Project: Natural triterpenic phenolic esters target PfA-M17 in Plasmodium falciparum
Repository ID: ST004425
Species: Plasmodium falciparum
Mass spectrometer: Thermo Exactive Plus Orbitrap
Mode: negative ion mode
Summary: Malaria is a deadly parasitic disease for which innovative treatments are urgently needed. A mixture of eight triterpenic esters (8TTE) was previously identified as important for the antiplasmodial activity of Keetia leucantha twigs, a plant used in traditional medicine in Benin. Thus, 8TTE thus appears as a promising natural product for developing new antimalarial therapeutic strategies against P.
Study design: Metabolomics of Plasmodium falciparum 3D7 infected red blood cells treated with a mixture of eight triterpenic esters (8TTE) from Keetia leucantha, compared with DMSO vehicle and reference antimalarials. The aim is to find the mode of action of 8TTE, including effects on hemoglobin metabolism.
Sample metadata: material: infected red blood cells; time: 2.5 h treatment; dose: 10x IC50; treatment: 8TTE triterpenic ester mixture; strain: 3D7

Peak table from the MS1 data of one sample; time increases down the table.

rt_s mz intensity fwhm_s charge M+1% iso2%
245 174.956 4.8e5 6 - - -
245 88.040 4.5e6 4 1 4 1
245 87.045 3.5e6 3 - - -
245 116.928 7.3e5 3 - - -
245 246.072 5.5e5 3 - - -
246 171.040 6.3e5 7 - - -
246 442.067 4.6e5 19 1 17 -
247 131.988 4.3e5 8 1 4 -
248 115.003 2.4e6 5 - - -
248 88.040 4.2e6 4 - - -
249 114.019 7.3e5 5 - - -
251 87.045 3.4e6 5 - - -
251 88.040 2.9e6 5 - - -
251 214.032 1.9e6 17 - - -
251 146.045 1.8e6 8 - - -
253 87.045 3.2e6 2 - - -
253 116.928 7.4e5 8 - - -
254 87.045 3.4e6 8 - - -
254 171.040 1.4e6 13 1 6 -
254 189.051 1.0e6 14 1 8 2
254 141.016 3.3e6 3 - - -
254 146.045 1.8e6 3 - - -
257 146.045 1.9e6 7 - - -
259 87.045 3.7e6 7 - - -
259 116.928 7.5e5 7 - - -
260 141.016 4.5e6 8 - - -
262 146.045 1.7e6 2 - - -
262 219.061 6.0e5 16 1 8 4
262 246.072 4.5e6 14 1 10 -
262 87.045 3.8e6 4 - - -
262 228.062 1.4e6 14 1 9 1
262 155.001 6.8e5 15 - - -
262 268.054 5.4e5 14 1 9 -
263 341.145 1.0e6 7 1 15 1
265 87.045 3.8e6 3 - - -
269 87.045 3.9e6 4 - - -
269 116.928 7.3e5 9 - - -
270 303.093 7.2e5 18 1 10 2
270 87.045 3.6e6 4 - - -
271 96.969 6.4e5 23 - - -
271 156.990 4.3e5 61 - - -
272 87.045 4.0e6 7 - - -
276 87.045 3.9e6 3 - - -
277 360.115 1.6e6 16 1 13 1
277 116.928 7.5e5 7 - - -
277 96.969 7.2e5 7 - - -
277 132.030 1.6e6 11 - - -
277 174.956 4.3e5 10 - - -
283 87.045 4.0e6 4 - - -
284 87.045 3.9e6 3 - - -
286 87.045 4.2e6 3 - - -
288 474.157 4.5e5 15 1 18 3
289 96.969 7.4e5 15 - - -
290 233.077 1.8e6 16 1 9 -
292 260.088 5.6e5 20 1 10 -
293 203.066 5.5e5 19 1 9 3
296 308.097 4.3e5 18 - - -
297 96.969 6.8e5 6 - - -
298 116.928 7.4e5 59 - - -
298 155.001 7.9e5 49 1 3 -
299 87.045 4.2e6 5 1 5 -
301 223.019 7.3e5 57 - - -
302 217.002 2.6e6 59 - - -
302 201.025 7.1e5 59 - - -
302 418.831 4.6e5 111 - - -
302 174.956 4.6e5 27 - - -
305 333.058 1.8e6 12 1 10 2
305 165.040 1.6e6 6 1 6 1
308 192.033 2.0e6 5 1 5 5
308 231.098 6.8e5 11 1 9 -
309 242.014 6.8e5 7 - - -
309 261.058 5.6e5 5 1 9 -
310 290.098 2.7e6 11 - - -
311 272.088 2.0e6 14 1 12 1
311 165.040 8.0e5 9 - - -
311 323.014 6.6e5 13 1 9 -
311 174.956 4.4e5 4 - - -
312 203.066 5.3e5 5 1 8 -
313 258.037 2.1e6 19 1 7 2
314 195.045 4.2e5 5 - - -
316 277.053 2.8e6 8 1 10 2
316 437.068 1.9e6 5 1 13 3
316 413.090 1.6e6 5 1 14 3
317 331.087 4.9e5 4 1 13 -
318 475.123 8.5e5 6 1 16 4
318 195.046 7.7e5 2 1 7 -
318 242.014 7.4e5 6 1 3 -
319 105.019 4.3e5 6 - - -
319 174.956 4.2e5 7 - - -
319 135.029 3.7e6 3 - - -
321 274.103 9.4e5 5 1 12 -
322 176.056 1.5e6 6 1 8 2
323 141.016 4.5e6 3 - - -
323 336.086 5.1e5 5 1 13 5
326 269.074 7.6e5 6 1 10 -
326 141.016 4.7e6 3 - - -
326 174.956 4.6e5 9 - - -
327 357.103 5.2e5 8 1 13 2
328 272.053 7.2e5 14 1 9 -
332 223.019 8.0e5 47 1 7 -
336 267.071 4.6e6 7 1 10 -
345 158.118 4.3e5 89 - - -
346 116.928 6.6e5 15 - - -
349 176.056 9.7e5 21 1 7 -
350 247.092 4.5e6 21 1 10 1
350 269.074 4.8e5 21 - - -
350 158.118 4.3e5 6 - - -
354 241.011 6.0e5 7 1 7 -
358 232.974 1.7e6 74 - - -
358 547.119 1.5e6 35 - - -
358 249.977 6.2e5 147 1 8 -
358 158.118 4.4e5 20 - - -
359 116.928 6.3e5 12 - - -
363 245.042 1.6e6 8 1 7 -
363 164.071 1.5e6 3 - - -
365 155.001 7.7e5 24 - - -
365 211.000 8.5e5 15 1 5 1
368 141.016 3.7e6 4 - - -
371 246.074 2.4e6 10 1 12 -
371 147.044 8.3e5 8 1 10 -
371 351.131 7.6e5 7 1 24 2
371 260.058 6.4e5 8 1 9 -
372 329.149 7.0e5 6 1 17 -
373 164.067 5.6e5 5 1 8 -
377 87.045 3.2e6 3 - - -
380 96.969 4.8e5 6 - - -
380 87.045 3.8e6 3 - - -
382 87.045 3.7e6 4 - - -
383 141.016 4.1e6 14 - - -
383 267.072 2.6e6 6 1 11 -
384 87.045 3.7e6 4 - - -
384 304.114 1.0e6 30 1 13 -
385 96.969 4.7e5 3 - - -
386 87.045 3.8e6 2 - - -
388 155.001 7.2e5 20 - - -
390 87.045 3.9e6 5 - - -
395 141.016 4.6e6 16 - - -
395 87.045 4.1e6 6 - - -
395 96.969 7.3e5 10 - - -
398 158.118 6.9e5 39 1 9 -
399 96.969 1.8e6 2 - - -
402 96.969 4.0e6 4 - - -
403 467.033 1.2e6 9 1 11 -
403 141.016 3.6e6 2 - - -
406 565.009 4.7e5 7 1 11 -
406 87.045 4.3e6 3 - - -
406 543.028 2.5e6 7 1 12 4
408 641.004 9.3e5 6 1 13 5
408 220.942 4.9e5 3 - - -
409 178.972 2.3e6 9 1 2 -
409 122.965 6.1e5 4 - - -
409 738.981 5.6e5 6 1 13 6
410 116.928 9.0e5 12 - - -
410 174.946 7.4e5 8 - - -
410 196.894 7.0e5 4 - - -
410 140.976 2.7e6 5 - - -
410 216.927 1.6e6 7 - - -
411 314.904 1.1e6 8 - - -
411 220.942 7.2e5 3 - - -
412 206.084 1.0e6 2 1 10 -
412 196.894 6.7e5 9 - - -
412 116.928 1.0e6 2 - - -
412 412.880 9.9e5 10 - - -
412 510.857 6.2e5 7 - - -
413 98.973 1.9e6 4 - - -
413 304.061 4.8e5 5 1 11 -
413 196.949 3.3e6 4 - - -
413 220.942 8.9e5 3 - - -
415 158.925 7.7e5 5 - - -
416 98.973 4.5e6 3 - - -
416 294.926 4.3e6 5 - - -
418 156.990 4.0e6 5 - - -
419 345.069 7.8e5 17 - - -
419 176.055 5.8e5 19 - - -
420 194.963 1.2e6 10 - - -
420 194.960 6.7e5 5 - - -
420 194.925 1.8e6 3 - - -
420 132.946 7.2e5 24 - - -
421 402.090 5.5e5 13 - - -
421 292.886 6.5e5 4 - - -
421 176.918 6.1e5 6 - - -
421 390.909 4.8e5 8 - - -
421 292.782 4.6e5 10 - - -
422 300.908 5.5e5 30 - - -
422 158.925 2.0e6 6 - - -
422 245.042 6.7e5 19 - - -
422 176.870 4.8e5 11 - - -
424 292.931 2.7e6 24 - - -
424 139.979 1.6e6 10 - - -
424 194.938 1.3e6 6 - - -
424 194.961 1.0e6 3 - - -
424 177.939 7.3e5 14 - - -
425 194.926 2.0e6 4 - - -
425 194.974 9.0e5 10 - - -
425 194.934 9.7e5 9 - - -
426 178.939 2.9e6 9 - - -
426 195.949 2.6e6 19 - - -
426 194.558 9.4e5 10 - - -
427 782.804 6.1e5 21 - - -
427 195.332 4.7e5 11 - - -
428 292.915 3.5e6 3 - - -
428 176.931 3.3e6 7 - - -
428 158.924 2.5e6 6 - - -
428 392.903 2.0e6 27 - - -
428 293.926 1.5e6 24 - - -
428 537.736 8.8e5 19 - - -
428 391.903 4.5e5 26 - - -
428 178.939 3.0e6 3 - - -
428 490.879 6.8e5 26 - - -
428 176.941 6.0e5 7 - - -
428 496.861 5.2e5 20 - - -
428 176.942 5.2e5 2 - - -
428 194.649 4.3e5 6 - - -
429 195.020 2.1e6 9 - - -
429 293.060 6.4e5 12 - - -
429 177.000 5.8e5 7 - - -
429 176.938 3.4e6 7 - - -
429 195.243 5.8e5 7 - - -
429 176.930 5.4e5 5 - - -
430 292.929 2.6e6 19 - - -
430 194.952 2.5e6 13 - - -
430 194.956 1.0e6 8 - - -
430 194.929 1.0e6 9 - - -
430 292.933 9.0e5 24 - - -
431 178.939 2.7e6 3 - - -
432 684.828 2.1e6 25 - - -
432 194.871 2.0e6 8 - - -
432 292.785 6.6e5 5 - - -
432 121.969 6.5e5 24 - - -
432 176.871 5.4e5 12 - - -
432 398.884 4.8e5 31 - - -
432 390.912 4.6e5 14 - - -
432 158.925 2.1e6 5 - - -
432 292.936 5.8e5 22 - - -
433 292.914 2.3e6 16 - - -
433 176.932 2.1e6 5 - - -
433 220.942 1.5e6 30 - - -
434 176.939 3.1e6 2 - - -
434 194.926 1.9e6 6 - - -
434 195.021 1.5e6 7 - - -
434 176.940 1.2e6 13 - - -
434 292.886 6.6e5 4 - - -
434 293.061 5.2e5 10 - - -
434 390.885 4.9e5 7 - - -
434 96.943 3.9e6 3 - - -
434 292.785 4.9e5 5 - - -
436 194.871 1.2e6 5 - - -
436 96.943 2.5e6 3 - - -
437 96.995 1.6e6 6 - - -
438 194.957 5.3e5 3 - - -
438 194.926 1.1e6 3 - - -
439 292.914 1.5e6 6 - - -
439 122.965 1.7e6 29 - - -
439 292.915 1.1e6 5 - - -
441 193.035 1.7e6 8 - - -
441 177.040 9.0e5 6 - - -
441 141.016 7.3e5 3 - - -
441 89.024 4.8e5 6 - - -
442 139.980 1.0e6 4 - - -
442 194.926 6.8e5 2 - - -
442 178.972 1.2e6 3 - - -
442 650.927 7.5e5 5 1 9 7
443 140.976 4.1e6 5 - - -
443 552.951 2.0e6 5 1 9 5
443 194.942 1.1e6 3 - - -
443 519.050 1.1e6 4 1 15 -
443 216.927 9.7e5 4 - - -
443 412.880 8.2e5 10 - - -
443 510.857 4.3e5 9 - - -
443 116.928 8.9e5 6 - - -
444 141.016 1.9e6 3 - - -
444 98.973 1.1e6 6 - - -
445 429.056 8.5e5 5 1 11 -
445 208.952 6.5e5 8 - - -
446 204.123 5.9e5 5 - - -
446 237.060 4.6e5 8 - - -
446 159.065 4.5e5 3 - - -
446 193.034 2.8e6 8 1 7 -
446 280.238 2.6e6 3 1 17 -
446 345.274 1.2e6 2 1 20 -
446 327.168 1.1e6 2 1 13 -
446 344.243 9.8e5 3 1 14 -
446 195.050 9.6e5 13 1 14 -
446 110.975 8.1e5 9 - - -
446 273.217 8.1e5 3 1 13 -
446 219.086 7.3e5 3 1 10 -
446 172.134 7.3e5 4 - - -
446 218.102 6.9e5 3 1 10 -
446 158.118 6.2e5 4 1 11 -
446 332.243 5.6e5 3 1 22 -
446 290.196 5.3e5 3 1 15 -
446 235.118 4.7e5 3 - - -
446 275.196 4.6e5 2 - - -
446 203.092 4.6e5 3 1 11 -
446 221.102 4.5e5 5 1 12 -
446 158.081 4.4e5 3 - - -
447 132.946 3.2e6 2 - - -
447 216.927 2.9e6 3 - - -
447 103.040 2.4e6 4 1 5 -
447 89.024 2.3e6 4 1 4 -
447 101.024 1.2e6 3 - - -
447 314.904 1.2e6 4 - - -
447 236.076 1.1e6 5 1 8 -
447 174.956 9.5e5 5 - - -
447 155.001 8.1e5 6 - - -
447 202.144 7.1e5 4 1 13 -
447 174.946 6.9e5 30 - - -
447 372.080 6.7e5 4 1 10 -
447 156.990 5.8e5 5 - - -
447 96.971 5.0e5 3 - - -
447 201.016 5.0e5 3 - - -
447 198.917 4.9e5 2 - - -
447 348.193 4.7e5 3 - - -
447 226.144 4.5e5 24 - - -
448 274.103 3.3e6 4 1 11 -
448 321.230 2.0e6 3 1 14 30
448 119.034 1.4e6 7 1 5 27
448 320.198 1.1e6 3 1 18 31
448 211.073 1.0e6 4 1 8 33
448 308.198 8.4e5 4 1 18 84
448 322.170 6.7e5 2 1 15 62
448 197.058 5.3e5 4 - - -
448 321.194 5.0e5 3 - - -
448 194.058 4.4e5 4 - - -
448 154.928 1.6e6 5 - - -
448 316.215 9.0e5 4 1 17 31
448 156.924 5.3e5 6 - - -
448 195.042 5.0e5 6 1 8 34
448 266.152 4.5e5 4 1 15 38
449 134.943 2.5e6 3 - - -
449 250.157 1.7e6 3 1 11 32
449 284.154 1.5e6 3 1 14 64
449 249.173 1.5e6 4 1 14 35
449 286.133 9.4e5 3 1 12 73
449 214.113 8.5e5 3 1 7 63
449 270.139 6.5e5 3 - - -
449 122.975 4.3e5 9 - - -
449 177.040 3.9e6 8 1 7 -
449 216.092 1.7e6 4 1 8 69
449 134.894 1.2e6 2 - - -
449 116.972 5.1e5 5 - - -
450 141.016 4.8e6 4 - - -
450 87.045 4.6e6 6 - - -
450 304.114 3.7e6 7 1 12 -
450 204.091 1.0e6 41 - - -
450 387.008 9.7e5 5 1 8 -
450 402.090 5.1e5 7 1 12 -
450 136.891 4.8e5 4 - - -
451 289.032 3.8e6 5 1 8 2
451 197.807 3.8e6 5 1 2 46
451 195.810 3.0e6 5 1 2 1
453 229.011 3.2e6 5 1 6 2
453 325.114 1.1e6 5 1 14 -
453 326.987 5.2e5 5 - - -
454 272.088 6.2e5 4 1 12 -
455 326.063 7.4e5 5 1 11 31
457 87.045 4.0e6 3 - - -
457 87.045 3.8e6 4 - - -
458 206.982 1.1e6 2 1 3 36
458 268.982 1.3e6 5 1 4 2
458 343.018 1.1e6 4 1 6 2
458 172.009 9.7e5 4 - - -
460 146.045 3.7e6 2 1 0 -
461 87.045 3.4e6 5 - - -
463 290.087 7.4e5 8 1 13 -
463 87.045 3.5e6 4 - - -
463 89.024 2.4e6 2 1 4 -
466 226.144 6.6e5 8 - - -
466 96.969 3.0e6 2 - - -
466 125.000 1.3e6 3 1 4 19
466 233.077 6.3e5 2 1 16 2
467 260.153 3.0e6 19 - - -
468 96.969 3.2e6 5 - - -
468 125.000 1.5e6 5 1 3 38
468 233.077 1.2e6 4 1 8 1
469 157.025 1.9e6 2 1 6 1
469 197.807 9.8e5 6 - - -
469 195.810 7.3e5 10 - - -
469 90.027 1.3e6 9 - - -
470 171.006 3.2e6 7 1 3 1
470 203.066 8.3e5 5 1 7 -
472 128.035 1.1e6 2 - - -
473 96.969 3.0e6 3 - - -
473 195.810 1.5e6 4 1 3 -
473 126.019 1.1e6 2 - - -
473 141.016 4.6e5 2 - - -
474 144.029 3.7e6 2 - - -
475 197.807 2.8e6 4 1 2 49
475 132.946 2.6e6 30 - - -
475 195.810 2.1e6 2 1 3 -
475 194.946 1.5e6 6 - - -
475 156.924 5.1e5 33 - - -
475 176.935 4.6e5 6 - - -
475 216.927 4.3e5 5 - - -
476 155.001 1.3e6 14 1 4 4
476 180.006 1.3e6 5 1 7 32
476 201.100 7.7e5 22 1 5 73
476 141.016 4.1e6 3 - - -
476 226.011 5.4e5 4 - - -
477 129.038 4.5e6 3 1 2 1
